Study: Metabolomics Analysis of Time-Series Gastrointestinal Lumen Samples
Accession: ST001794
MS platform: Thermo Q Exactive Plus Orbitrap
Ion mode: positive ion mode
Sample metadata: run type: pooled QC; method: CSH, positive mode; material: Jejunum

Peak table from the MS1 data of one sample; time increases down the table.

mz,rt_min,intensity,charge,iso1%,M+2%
212.075,5.57,3.1e5,-,-,-
145.132,5.57,2.5e5,-,-,-
494.413,5.57,2.4e5,-,-,-
192.392,5.57,2.4e5,-,-,-
419.354,5.57,2.4e5,-,-,-
857.487,5.57,2.1e5,-,-,-
1264.902,5.58,3.7e5,-,-,-
198.178,5.58,3.5e5,-,-,-
195.124,5.58,3.3e5,-,-,-
824.642,5.58,2.8e5,1,35,-
241.175,5.58,2.5e5,-,-,-
294.244,5.58,2.4e5,-,-,-
1182.783,5.58,2.3e5,-,-,-
132.756,5.58,1.7e5,-,-,-
481.295,5.59,2.1e5,-,-,-
214.103,5.59,1.2e6,-,-,-
190.149,5.59,1.1e6,-,-,-
214.033,5.59,7.4e5,-,-,-
190.394,5.59,7.3e5,-,-,-
804.626,5.59,6.9e5,1,54,9
1199.778,5.59,5.4e5,1,89,47
1265.905,5.59,5.1e5,-,-,-
1521.170,5.59,5.1e5,-,-,-
1533.113,5.59,5.0e5,1,94,48
190.400,5.59,4.7e5,-,-,-
184.074,5.59,4.3e5,-,-,-
1278.916,5.59,4.2e5,1,57,-
1221.835,5.59,4.1e5,-,-,-
760.207,5.59,3.6e5,1,62,-
799.611,5.59,2.1e5,-,-,-
1555.093,5.60,3.5e5,1,87,-
214.071,5.60,3.3e5,-,-,-
1169.333,5.60,1.8e5,-,-,-
196.181,5.60,1.8e5,-,-,-
214.150,5.61,6.1e5,-,-,-
772.080,5.62,2.9e5,-,-,-
159.027,5.62,1.8e5,-,-,-
783.072,5.62,9.3e5,1,17,-
798.545,5.62,7.3e5,1,54,11
818.641,5.62,6.7e5,1,37,-
1542.151,5.62,3.7e5,1,92,-
1215.753,5.62,2.1e5,1,81,-
1163.365,5.62,1.8e5,-,-,-
816.564,5.62,1.8e5,-,-,-
522.599,5.63,4.3e5,1,41,-
840.530,5.63,4.2e5,1,53,40
918.546,5.63,4.2e5,1,45,-
986.534,5.63,2.0e5,-,-,-
366.375,5.64,2.0e5,-,-,-
214.065,5.64,1.7e5,-,-,-
867.548,5.64,1.7e5,-,-,-
746.572,5.65,2.0e5,-,-,-
766.622,5.65,2.9e5,1,48,-
566.482,5.67,5.4e5,1,35,-
633.531,5.67,4.8e5,1,27,-
832.586,5.67,4.2e5,1,43,-
561.528,5.67,1.8e5,-,-,-
561.452,5.68,7.0e5,1,40,-
556.496,5.68,2.3e5,1,25,-
214.113,5.68,1.6e5,-,-,-
180.160,5.68,1.5e5,-,-,-
150.027,5.68,1.9e5,-,-,-
563.470,5.69,3.8e5,1,28,-
637.483,5.69,3.2e5,1,32,-
608.528,5.69,3.2e5,1,57,-
187.058,5.69,2.3e5,-,-,-
258.099,5.70,1.8e5,-,-,-
520.511,5.71,1.1e6,1,40,-
625.627,5.71,3.0e5,1,38,-
639.643,5.71,2.7e5,1,46,-
576.478,5.71,2.5e5,-,-,-
696.580,5.71,2.1e5,-,-,-
582.560,5.71,1.7e5,-,-,-
218.085,5.71,1.5e5,-,-,-
283.276,5.72,2.2e5,-,-,-
297.291,5.72,1.6e5,-,-,-
214.151,5.73,5.1e5,-,-,-
242.122,5.73,2.1e5,-,-,-
139.124,5.74,7.0e5,-,-,-
748.588,5.75,3.6e5,1,45,27
533.479,5.75,1.7e5,1,54,-
808.586,5.77,1.1e6,1,49,-
812.619,5.78,2.4e5,1,37,-
200.193,5.78,1.8e5,-,-,-
214.146,5.78,6.5e5,-,-,-
876.574,5.78,3.9e5,1,58,-
196.181,5.78,1.7e5,-,-,-
944.562,5.78,1.6e5,-,-,-
135.102,5.79,5.6e5,-,-,-
139.123,5.80,7.2e5,-,-,-
610.544,5.80,1.9e5,1,49,-
722.596,5.81,1.2e6,1,50,16
564.537,5.81,3.7e5,1,45,-
449.339,5.81,3.1e5,1,29,-
603.441,5.81,2.0e5,-,-,-
587.467,5.81,7.7e5,1,46,13
586.520,5.81,4.0e5,1,44,-
142.004,5.81,3.6e5,-,-,-
582.512,5.81,3.2e5,1,44,-
659.525,5.81,1.5e5,-,-,-
